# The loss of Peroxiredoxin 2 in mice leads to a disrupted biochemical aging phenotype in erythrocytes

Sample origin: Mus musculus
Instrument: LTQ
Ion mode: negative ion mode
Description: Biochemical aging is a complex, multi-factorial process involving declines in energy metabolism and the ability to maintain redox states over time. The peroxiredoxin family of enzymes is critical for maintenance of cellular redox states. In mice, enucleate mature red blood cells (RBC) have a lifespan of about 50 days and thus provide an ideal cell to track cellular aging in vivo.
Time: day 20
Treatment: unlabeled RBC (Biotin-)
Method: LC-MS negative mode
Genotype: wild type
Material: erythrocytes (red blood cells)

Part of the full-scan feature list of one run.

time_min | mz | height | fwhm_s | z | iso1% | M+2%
5.49 | 534.7 | 1.8e5 | 1 | 1 | 19 | 18
5.49 | 300.9 | 1.7e5 | 2 | - | - | -
5.49 | 510.2 | 1.0e5 | 1 | - | - | -
5.49 | 509.4 | 6.9e4 | 2 | - | - | -
5.49 | 533.8 | 5.2e4 | 2 | - | - | -
5.49 | 804.6 | 1.7e4 | 2 | 1 | 60 | -
5.49 | 374.4 | 1.6e4 | 2 | - | - | -
5.49 | 420.4 | 1.6e4 | 4 | - | - | -
5.50 | 395.4 | 3.3e4 | 6 | - | - | -
5.50 | 316.9 | 2.2e4 | 3 | - | - | -
5.50 | 439.2 | 1.8e4 | 1 | - | - | -
5.50 | 232.3 | 1.2e5 | 2 | 1 | 14 | 8
5.50 | 422.9 | 1.9e4 | 4 | - | - | -
5.50 | 793.6 | 1.8e4 | 5 | - | - | -
5.51 | 281.3 | 5.0e6 | 2 | 1 | 18 | -
5.51 | 562.8 | 1.5e5 | 1 | 1 | 41 | 7
5.51 | 404.4 | 3.2e4 | 16 | - | - | -
5.51 | 717.1 | 1.9e4 | 3 | - | - | -
5.51 | 372.3 | 1.9e4 | 3 | - | - | -
5.52 | 327.0 | 1.3e5 | 2 | 1 | 37 | -
5.52 | 446.5 | 6.0e4 | 15 | 1 | 44 | -
5.52 | 243.3 | 2.5e4 | 4 | - | - | -
5.52 | 561.7 | 1.9e4 | 2 | - | - | -
5.52 | 398.7 | 1.6e4 | 3 | - | - | -
5.53 | 331.3 | 4.3e5 | 2 | 1 | 23 | 7
5.53 | 269.3 | 4.0e5 | 2 | - | - | -
5.53 | 351.3 | 2.1e5 | 3 | 1 | 27 | 8
5.53 | 359.3 | 3.3e4 | 3 | 1 | 39 | -
5.54 | 302.6 | 4.1e5 | 2 | 1 | 22 | 4
5.54 | 301.5 | 9.4e4 | 2 | - | - | -
5.54 | 246.2 | 5.0e4 | 2 | 1 | 19 | -
5.55 | 347.4 | 3.0e4 | 16 | - | - | -
5.55 | 445.4 | 1.5e5 | 15 | - | - | -
5.55 | 403.4 | 7.9e4 | 18 | - | - | -
5.56 | 307.4 | 1.3e5 | 2 | 1 | 26 | -
5.56 | 248.3 | 1.1e5 | 2 | 1 | 28 | 7
5.56 | 834.5 | 9.6e4 | 9 | 1 | 54 | -
5.56 | 270.3 | 7.3e4 | 4 | - | - | -
5.56 | 883.6 | 1.7e4 | 12 | - | - | -
5.56 | 517.5 | 1.7e4 | 7 | - | - | -
5.56 | 524.3 | 6.1e4 | 4 | 1 | 27 | -
5.56 | 808.1 | 5.5e4 | 5 | - | - | -
5.56 | 406.5 | 2.0e4 | 11 | - | - | -
5.57 | 717.6 | 3.3e4 | 12 | - | - | -
5.57 | 295.4 | 2.8e4 | 3 | - | - | -
5.57 | 875.6 | 2.7e4 | 9 | - | - | -
5.58 | 205.2 | 4.8e5 | 2 | 1 | 15 | 3
5.58 | 345.4 | 2.7e5 | 16 | - | - | -
5.58 | 500.3 | 1.5e5 | 2 | 1 | 21 | 5
5.58 | 759.6 | 4.0e4 | 13 | - | - | -
5.58 | 314.5 | 3.0e4 | 2 | - | - | -
5.58 | 794.3 | 3.0e4 | 6 | - | - | -
5.58 | 339.4 | 2.8e4 | 2 | 1 | 38 | -
5.58 | 646.7 | 2.0e4 | 7 | - | - | -
5.59 | 173.1 | 4.1e4 | 11 | - | - | -
5.60 | 394.4 | 3.1e4 | 2 | - | - | -
5.60 | 740.5 | 2.0e4 | 8 | - | - | -
5.60 | 172.3 | 5.2e4 | 15 | - | - | -
5.60 | 836.4 | 2.7e4 | 11 | - | - | -
5.60 | 393.0 | 2.3e4 | 2 | - | - | -
5.60 | 722.5 | 1.8e4 | 3 | - | - | -
5.60 | 382.2 | 1.7e4 | 3 | - | - | -
5.61 | 378.9 | 5.2e4 | 4 | - | - | -
5.61 | 738.5 | 3.8e4 | 7 | - | - | -
5.61 | 409.5 | 3.4e4 | 2 | 1 | 36 | 25
5.61 | 314.6 | 2.1e4 | 5 | - | - | -
5.61 | 531.1 | 2.1e4 | 3 | - | - | -
5.61 | 480.1 | 2.1e4 | 2 | - | - | -
5.61 | 761.6 | 2.1e4 | 3 | - | - | -
5.61 | 443.3 | 1.8e4 | 2 | - | - | -
5.61 | 401.2 | 1.6e4 | 3 | - | - | -
5.62 | 318.6 | 2.7e7 | 2 | 1 | 20 | 2
5.62 | 317.8 | 7.9e6 | 2 | - | - | -
5.62 | 637.5 | 4.7e6 | 2 | 1 | 30 | 6
5.62 | 636.5 | 2.4e6 | 2 | - | - | -
5.62 | 316.8 | 1.0e6 | 2 | - | - | -
5.62 | 635.6 | 8.1e5 | 2 | - | - | -
5.62 | 364.3 | 6.0e5 | 2 | 1 | 20 | 4
5.62 | 363.1 | 1.6e5 | 3 | - | - | -
5.62 | 659.9 | 4.6e4 | 2 | - | - | -
5.62 | 378.4 | 4.2e4 | 3 | - | - | -
5.62 | 532.1 | 3.5e4 | 2 | - | - | -
5.62 | 664.1 | 2.9e4 | 3 | - | - | -
5.62 | 416.3 | 2.3e4 | 3 | - | - | -
5.62 | 402.6 | 2.1e4 | 2 | - | - | -
5.62 | 528.2 | 1.9e4 | 3 | - | - | -
5.62 | 634.9 | 1.3e5 | 2 | - | - | -
5.62 | 500.3 | 1.3e5 | 2 | 1 | 23 | -
5.62 | 408.3 | 3.5e4 | 2 | - | - | -
5.62 | 650.5 | 3.4e4 | 2 | 1 | 48 | -
5.62 | 379.3 | 3.3e4 | 4 | - | - | -
5.62 | 417.4 | 2.4e4 | 3 | - | - | -
5.62 | 764.6 | 2.4e4 | 3 | 1 | 73 | -
5.62 | 664.3 | 2.2e4 | 4 | - | - | -
5.62 | 430.9 | 2.1e4 | 2 | - | - | -
5.62 | 887.3 | 1.8e4 | 5 | - | - | -
5.62 | 127.2 | 1.7e4 | 2 | - | - | -
5.63 | 178.2 | 1.7e4 | 3 | - | - | -
5.63 | 739.5 | 1.6e4 | 5 | - | - | -
5.63 | 840.6 | 1.6e4 | 2 | - | - | -
5.64 | 602.3 | 3.1e5 | 2 | 1 | 19 | -
5.64 | 601.2 | 7.5e4 | 2 | - | - | -
5.64 | 469.1 | 4.2e4 | 2 | - | - | -
5.64 | 842.1 | 2.3e4 | 13 | - | - | -
5.64 | 742.7 | 1.6e4 | 4 | 1 | 63 | -
5.64 | 283.3 | 7.1e6 | 2 | 1 | 18 | 2
5.64 | 568.0 | 1.2e5 | 2 | 1 | 13 | -
5.64 | 329.0 | 1.2e5 | 2 | 1 | 27 | -
5.64 | 328.4 | 3.0e4 | 3 | - | - | -
5.64 | 179.1 | 2.5e4 | 59 | - | - | -
5.64 | 600.1 | 1.7e4 | 2 | - | - | -
5.64 | 476.4 | 1.6e4 | 2 | - | - | -
5.66 | 566.8 | 1.1e5 | 3 | - | - | -
5.66 | 808.1 | 5.3e4 | 5 | - | - | -
5.66 | 407.4 | 1.7e4 | 7 | - | - | -
5.66 | 359.4 | 1.6e4 | 17 | - | - | -
5.67 | 241.3 | 2.6e4 | 35 | - | - | -
5.67 | 349.4 | 2.0e4 | 1 | - | - | -
5.67 | 803.2 | 1.8e4 | 6 | - | - | -
5.67 | 406.3 | 1.7e4 | 4 | - | - | -
5.67 | 820.2 | 2.8e4 | 21 | 1 | 56 | -
5.67 | 526.2 | 2.0e4 | 2 | - | - | -
5.68 | 309.4 | 1.1e5 | 2 | 1 | 17 | -
5.68 | 310.4 | 3.4e4 | 3 | - | - | -
5.68 | 788.6 | 1.7e4 | 10 | - | - | -
5.69 | 331.3 | 1.8e5 | 34 | - | - | -
5.70 | 496.3 | 5.1e4 | 3 | - | - | -
5.70 | 514.8 | 2.9e4 | 2 | - | - | -
5.70 | 517.5 | 2.2e4 | 37 | - | - | -
5.70 | 379.3 | 2.2e4 | 3 | - | - | -
5.70 | 496.8 | 7.5e4 | 2 | 1 | 33 | 10
5.70 | 453.3 | 5.6e4 | 2 | 1 | 44 | 12
5.70 | 528.2 | 4.3e4 | 2 | - | - | -
5.70 | 789.6 | 3.3e4 | 38 | - | - | -
5.70 | 469.1 | 2.9e4 | 2 | 1 | 42 | -
5.70 | 527.3 | 1.9e4 | 2 | - | - | -
5.72 | 446.5 | 6.0e4 | 39 | - | - | -
5.72 | 423.4 | 2.2e4 | 13 | - | - | -
5.72 | 372.6 | 2.2e4 | 4 | - | - | -
5.72 | 334.5 | 3.2e4 | 2 | 1 | 34 | 10
5.73 | 810.4 | 2.7e5 | 8 | 1 | 48 | 15
5.73 | 219.3 | 1.9e5 | 3 | 1 | 16 | -
5.73 | 856.0 | 5.4e4 | 11 | 1 | 52 | -
5.73 | 333.4 | 2.6e4 | 22 | - | - | -
5.73 | 478.3 | 2.2e4 | 2 | - | - | -
5.73 | 355.4 | 2.0e4 | 2 | - | - | -
5.73 | 794.5 | 1.7e4 | 3 | 1 | 54 | -
5.73 | 276.7 | 2.5e4 | 2 | - | - | -
5.73 | 373.1 | 2.1e4 | 8 | - | - | -
5.73 | 718.6 | 2.1e4 | 29 | - | - | -
5.74 | 185.1 | 4.3e4 | 50 | - | - | -
5.74 | 528.3 | 3.9e4 | 2 | 1 | 28 | -
5.74 | 806.1 | 1.8e4 | 10 | - | - | -
5.75 | 617.9 | 3.0e4 | 2 | - | - | -
5.75 | 452.4 | 2.6e4 | 2 | - | - | -
5.75 | 347.4 | 3.3e4 | 37 | - | - | -
5.76 | 297.4 | 4.1e4 | 3 | 1 | 29 | -
5.76 | 634.6 | 1.7e4 | 4 | - | - | -
5.77 | 445.4 | 1.4e5 | 39 | - | - | -
5.77 | 759.6 | 5.4e4 | 14 | 1 | 51 | -
5.77 | 593.9 | 4.4e4 | 2 | 1 | 36 | -
5.77 | 580.1 | 2.4e4 | 3 | 1 | 34 | -
5.77 | 766.5 | 2.1e4 | 9 | - | - | -
5.77 | 245.3 | 3.9e4 | 2 | - | - | -
5.77 | 106.2 | 3.3e4 | 6 | - | - | -
5.77 | 627.3 | 1.7e4 | 6 | - | - | -
5.78 | 536.6 | 2.9e4 | 11 | - | - | -
5.79 | 330.7 | 2.7e4 | 8 | - | - | -
5.79 | 332.4 | 5.1e4 | 17 | - | - | -
5.79 | 282.4 | 3.1e4 | 31 | - | - | -
5.79 | 406.5 | 2.3e4 | 19 | - | - | -
5.79 | 329.5 | 1.8e4 | 4 | - | - | -
5.80 | 478.3 | 8.2e4 | 2 | 1 | 24 | 10
5.80 | 648.7 | 4.0e4 | 34 | - | - | -
5.80 | 666.6 | 1.8e4 | 6 | - | - | -
5.80 | 236.3 | 1.6e4 | 7 | - | - | -
5.81 | 618.0 | 5.0e4 | 2 | 1 | 53 | -
5.81 | 604.1 | 3.2e4 | 2 | 1 | 29 | -
5.81 | 328.8 | 2.0e4 | 3 | - | - | -
5.81 | 710.9 | 4.8e4 | 2 | 1 | 33 | 11
5.81 | 528.3 | 2.3e4 | 2 | 1 | 36 | -
5.81 | 807.4 | 1.8e4 | 3 | - | - | -
5.83 | 859.2 | 3.6e4 | 6 | - | - | -
5.84 | 594.0 | 6.4e4 | 2 | 1 | 31 | -
5.84 | 580.1 | 3.5e4 | 2 | 1 | 38 | -
5.84 | 855.6 | 2.0e4 | 5 | - | - | -
5.85 | 350.6 | 7.8e4 | 2 | 1 | 20 | 13
5.85 | 349.7 | 2.5e4 | 2 | - | - | -
5.86 | 436.4 | 1.9e4 | 2 | - | - | -
5.88 | 372.9 | 2.1e4 | 6 | - | - | -
5.88 | 773.7 | 1.9e4 | 3 | - | - | -
5.89 | 836.5 | 2.2e4 | 9 | - | - | -
5.90 | 311.4 | 1.4e5 | 2 | 1 | 25 | 12
5.90 | 860.1 | 1.1e5 | 21 | - | - | -
5.90 | 885.6 | 9.0e4 | 7 | 1 | 64 | 26
5.90 | 186.1 | 6.0e4 | 47 | - | - | -
5.90 | 329.2 | 2.1e4 | 6 | - | - | -
5.90 | 872.9 | 1.7e4 | 4 | - | - | -
5.90 | 556.2 | 2.3e4 | 3 | 1 | 40 | -
5.91 | 569.9 | 3.1e4 | 2 | 1 | 32 | -
